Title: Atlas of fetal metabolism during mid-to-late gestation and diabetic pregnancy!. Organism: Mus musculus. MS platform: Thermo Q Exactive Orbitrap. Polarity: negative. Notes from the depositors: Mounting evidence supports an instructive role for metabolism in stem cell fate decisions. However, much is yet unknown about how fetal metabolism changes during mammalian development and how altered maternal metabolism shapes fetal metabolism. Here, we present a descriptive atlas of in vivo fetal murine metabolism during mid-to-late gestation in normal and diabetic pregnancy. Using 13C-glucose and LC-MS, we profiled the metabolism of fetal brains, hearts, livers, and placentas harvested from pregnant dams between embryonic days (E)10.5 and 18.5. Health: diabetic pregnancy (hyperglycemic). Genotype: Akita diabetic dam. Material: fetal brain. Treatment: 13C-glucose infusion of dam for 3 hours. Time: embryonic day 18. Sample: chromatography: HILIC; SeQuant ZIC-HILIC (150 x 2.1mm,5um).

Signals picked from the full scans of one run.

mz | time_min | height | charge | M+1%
182.9362 | 7.05 | 8.7e4 | - | -
367.0995 | 7.05 | 8.1e4 | - | -
389.1178 | 7.05 | 6.8e4 | - | -
427.1229 | 7.05 | 5.5e4 | - | -
333.0581 | 7.05 | 4.3e4 | - | -
184.9323 | 7.05 | 3.4e4 | - | -
254.0319 | 7.10 | 8.7e4 | - | -
294.0266 | 7.10 | 8.0e4 | - | -
881.1607 | 7.10 | 5.7e4 | - | -
460.1057 | 7.10 | 4.4e4 | - | -
756.1490 | 7.15 | 1.5e5 | - | -
249.0373 | 7.15 | 1.3e5 | - | -
81.9510 | 7.15 | 1.1e5 | - | -
128.0054 | 7.15 | 1.1e5 | - | -
125.9853 | 7.15 | 1.1e5 | - | -
253.0115 | 7.15 | 9.7e4 | - | -
299.0990 | 7.15 | 9.1e4 | - | -
207.9877 | 7.15 | 7.4e4 | - | -
272.9978 | 7.15 | 7.0e4 | - | -
282.0628 | 7.15 | 6.4e4 | - | -
315.0479 | 7.19 | 2.1e5 | - | -
880.1433 | 7.19 | 2.1e5 | - | -
106.9787 | 7.19 | 1.5e5 | - | -
637.1904 | 7.19 | 1.4e5 | - | -
167.9951 | 7.19 | 1.4e5 | - | -
226.0464 | 7.19 | 1.2e5 | - | -
125.9866 | 7.19 | 1.2e5 | - | -
149.9845 | 7.19 | 1.1e5 | - | -
334.0423 | 7.19 | 1.0e5 | - | -
242.0777 | 7.19 | 1.0e5 | - | -
721.0942 | 7.19 | 7.9e4 | - | -
366.0823 | 7.19 | 7.6e4 | - | -
396.0031 | 7.19 | 5.3e4 | - | -
152.9936 | 7.19 | 5.0e4 | - | -
632.1118 | 7.25 | 1.9e5 | - | -
369.0910 | 7.25 | 1.9e5 | - | -
423.0920 | 7.25 | 1.5e5 | - | -
362.0749 | 7.25 | 1.0e5 | - | -
550.0640 | 7.25 | 1.0e5 | - | -
596.0809 | 7.25 | 1.0e5 | - | -
341.0697 | 7.25 | 8.2e4 | - | -
128.0002 | 7.25 | 7.5e4 | - | -
93.9707 | 7.25 | 6.2e4 | - | -
557.1389 | 7.25 | 6.0e4 | - | -
78.9565 | 7.25 | 5.4e4 | - | -
88.0470 | 7.30 | 2.2e5 | - | -
299.0297 | 7.30 | 2.0e5 | - | -
761.1844 | 7.30 | 1.8e5 | - | -
249.0598 | 7.30 | 1.7e5 | - | -
130.0641 | 7.30 | 1.4e5 | - | -
118.0391 | 7.30 | 1.3e5 | - | -
131.0328 | 7.30 | 1.2e5 | - | -
892.2531 | 7.30 | 1.2e5 | - | -
886.1981 | 7.30 | 1.1e5 | - | -
638.1670 | 7.30 | 7.8e4 | - | -
912.1235 | 7.30 | 5.6e4 | - | -
88.0278 | 7.30 | 5.6e4 | - | -
112.9590 | 7.30 | 5.4e4 | - | -
432.1244 | 7.35 | 1.8e5 | - | -
392.1981 | 7.35 | 1.6e5 | - | -
556.1190 | 7.35 | 1.5e5 | - | -
402.1611 | 7.35 | 1.4e5 | - | -
382.0599 | 7.35 | 1.1e5 | - | -
313.1332 | 7.35 | 1.1e5 | - | -
180.0574 | 7.35 | 1.0e5 | - | -
321.1028 | 7.35 | 9.6e4 | - | -
341.1474 | 7.35 | 9.4e4 | - | -
278.0317 | 7.35 | 8.4e4 | - | -
681.1327 | 7.35 | 8.0e4 | - | -
167.0636 | 7.35 | 7.6e4 | - | -
767.2395 | 7.35 | 7.4e4 | - | -
292.0566 | 7.35 | 6.1e4 | - | -
727.1484 | 7.35 | 5.8e4 | - | -
85.9986 | 7.35 | 4.9e4 | - | -
145.0655 | 7.40 | 2.0e5 | - | -
562.1741 | 7.40 | 1.9e5 | - | -
152.0420 | 7.40 | 1.8e5 | - | -
304.0766 | 7.40 | 1.5e5 | - | -
130.0399 | 7.40 | 1.4e5 | - | -
91.2423 | 7.40 | 1.4e5 | - | -
337.0864 | 7.40 | 1.3e5 | - | -
407.1973 | 7.40 | 1.2e5 | - | -
477.1214 | 7.40 | 1.0e5 | - | -
182.9870 | 7.40 | 1.0e5 | - | -
143.0328 | 7.40 | 9.9e4 | - | -
322.0867 | 7.40 | 9.5e4 | - | -
322.0190 | 7.40 | 9.3e4 | - | -
114.0258 | 7.40 | 9.0e4 | - | -
182.0638 | 7.40 | 7.7e4 | - | -
350.0656 | 7.40 | 7.7e4 | - | -
350.9803 | 7.40 | 7.5e4 | - | -
102.0258 | 7.40 | 7.3e4 | - | -
89.0355 | 7.40 | 6.6e4 | - | -
667.1131 | 7.40 | 6.4e4 | - | -
278.1358 | 7.40 | 5.9e4 | - | -
311.0601 | 7.40 | 5.9e4 | - | -
321.0435 | 7.40 | 4.3e4 | - | -
103.0292 | 7.40 | 3.3e4 | - | -
119.0329 | 7.45 | 2.2e5 | - | -
175.0844 | 7.45 | 2.1e5 | - | -
